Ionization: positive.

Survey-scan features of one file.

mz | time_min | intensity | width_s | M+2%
422.170 | 2.71 | 1.9e1 | 5 | -
404.155 | 2.71 | 6.4e1 | 4 | -
158.009 | 2.73 | 1.9e1 | 6 | -
279.139 | 2.74 | 5.4e1 | 4 | -
246.148 | 2.77 | 3.4e1 | 4 | -
308.095 | 2.77 | 4.8e1 | 8 | -
260.161 | 2.78 | 4.7e1 | 4 | -
516.235 | 2.78 | 3.0e1 | 6 | -
159.034 | 2.78 | 1.9e1 | 4 | -
157.136 | 2.78 | 1.6e1 | 2 | -
113.967 | 2.79 | 5.5e1 | 47 | -
130.970 | 2.80 | 5.2e1 | 33 | -
158.082 | 2.80 | 2.3e1 | 2 | -
114.972 | 2.80 | 1.5e1 | 4 | -
111.024 | 2.81 | 2.6e1 | 10 | -
115.965 | 2.82 | 1.4e1 | 4 | -
259.046 | 2.84 | 2.8e1 | 9 | -
132.107 | 2.86 | 3.6e1 | 3 | -
199.064 | 2.86 | 2.3e1 | 2 | -
155.076 | 2.86 | 1.5e1 | 3 | -
130.973 | 2.87 | 3.6e1 | 8 | -
816.411 | 2.88 | 1.8e1 | 3 | -
816.427 | 2.88 | 1.9e1 | 5 | -
231.176 | 2.89 | 6.3e1 | 3 | -
186.961 | 2.90 | 3.1e1 | 18 | -
114.973 | 2.90 | 1.4e1 | 7 | -
360.222 | 2.91 | 3.4e1 | 2 | -
335.113 | 2.93 | 5.0e1 | 4 | -
229.158 | 2.93 | 3.5e1 | 8 | -
243.139 | 2.93 | 6.4e1 | 3 | -
350.070 | 2.93 | 4.1e1 | 4 | -
342.216 | 2.93 | 3.2e1 | 3 | -
168.067 | 2.94 | 2.5e1 | 4 | -
359.232 | 2.95 | 2.4e1 | 5 | -
235.066 | 2.97 | 2.7e1 | 3 | -
205.052 | 2.97 | 1.5e1 | 4 | -
141.963 | 2.98 | 3.8e1 | 20 | -
114.978 | 2.98 | 1.3e1 | 4 | -
111.021 | 2.99 | 2.5e1 | 24 | -
141.961 | 3.01 | 3.6e1 | 6 | -
158.006 | 3.02 | 2.0e1 | 20 | -
136.066 | 3.03 | 2.4e1 | 4 | -
302.211 | 3.04 | 2.4e1 | 3 | -
468.171 | 3.04 | 1.8e1 | 4 | -
501.131 | 3.05 | 5.0e1 | 3 | -
253.123 | 3.09 | 6.5e1 | 2 | -
232.181 | 3.09 | 1.8e1 | 2 | -
112.961 | 3.09 | 1.5e1 | 15 | -
116.072 | 3.11 | 1.9e1 | 5 | -
280.129 | 3.12 | 2.2e1 | 3 | -
186.958 | 3.15 | 2.7e1 | 8 | -
700.160 | 3.18 | 1.9e1 | 5 | -
130.971 | 3.19 | 5.5e1 | 45 | -
223.114 | 3.19 | 2.4e1 | 3 | -
192.073 | 3.19 | 2.0e1 | 4 | -
146.064 | 3.20 | 4.9e1 | 3 | -
281.103 | 3.20 | 4.7e1 | 3 | -
303.151 | 3.20 | 3.9e1 | 2 | -
159.094 | 3.20 | 2.2e1 | 3 | -
130.067 | 3.20 | 1.6e1 | 4 | -
321.162 | 3.20 | 2.8e1 | 4 | -
594.204 | 3.21 | 4.0e1 | 2 | -
113.062 | 3.22 | 3.2e1 | 2 | -
267.140 | 3.23 | 6.0e1 | 3 | -
353.095 | 3.23 | 5.7e1 | 3 | -
249.083 | 3.23 | 3.6e1 | 3 | -
229.157 | 3.23 | 2.6e1 | 3 | -
112.018 | 3.23 | 1.4e1 | 11 | -
599.166 | 3.25 | 2.7e1 | 3 | -
114.975 | 3.25 | 1.4e1 | 11 | -
743.202 | 3.27 | 2.3e1 | 9 | -
342.209 | 3.27 | 1.8e1 | 3 | -
128.955 | 3.28 | 4.6e1 | 31 | -
186.962 | 3.28 | 2.6e1 | 19 | -
111.024 | 3.28 | 2.0e1 | 8 | -
213.081 | 3.31 | 1.5e1 | 2 | -
419.120 | 3.32 | 4.3e1 | 4 | -
170.061 | 3.32 | 3.3e1 | 3 | -
261.149 | 3.33 | 5.9e1 | 2 | -
265.157 | 3.34 | 2.9e1 | 5 | -
115.967 | 3.34 | 1.3e1 | 14 | -
727.196 | 3.36 | 2.9e1 | 5 | -
731.170 | 3.36 | 2.2e1 | 4 | -
158.007 | 3.37 | 2.2e1 | 18 | -
581.162 | 3.37 | 2.7e1 | 6 | -
145.088 | 3.38 | 1.6e1 | 4 | -
599.172 | 3.41 | 4.5e1 | 5 | -
341.139 | 3.42 | 4.2e1 | 3 | -
141.965 | 3.44 | 3.1e1 | 7 | -
111.020 | 3.46 | 2.5e1 | 10 | -
147.050 | 3.46 | 2.3e1 | 3 | -
316.225 | 3.47 | 3.0e1 | 3 | -
265.155 | 3.47 | 1.9e1 | 2 | -
437.187 | 3.50 | 1.8e1 | 4 | -
583.179 | 3.51 | 3.0e1 | 3 | -
158.007 | 3.52 | 2.4e1 | 9 | -
145.932 | 3.52 | 1.8e1 | 3 | -
113.967 | 3.53 | 5.4e1 | 19 | -
259.108 | 3.53 | 2.7e1 | 5 | -
334.042 | 3.55 | 5.6e1 | 3 | -
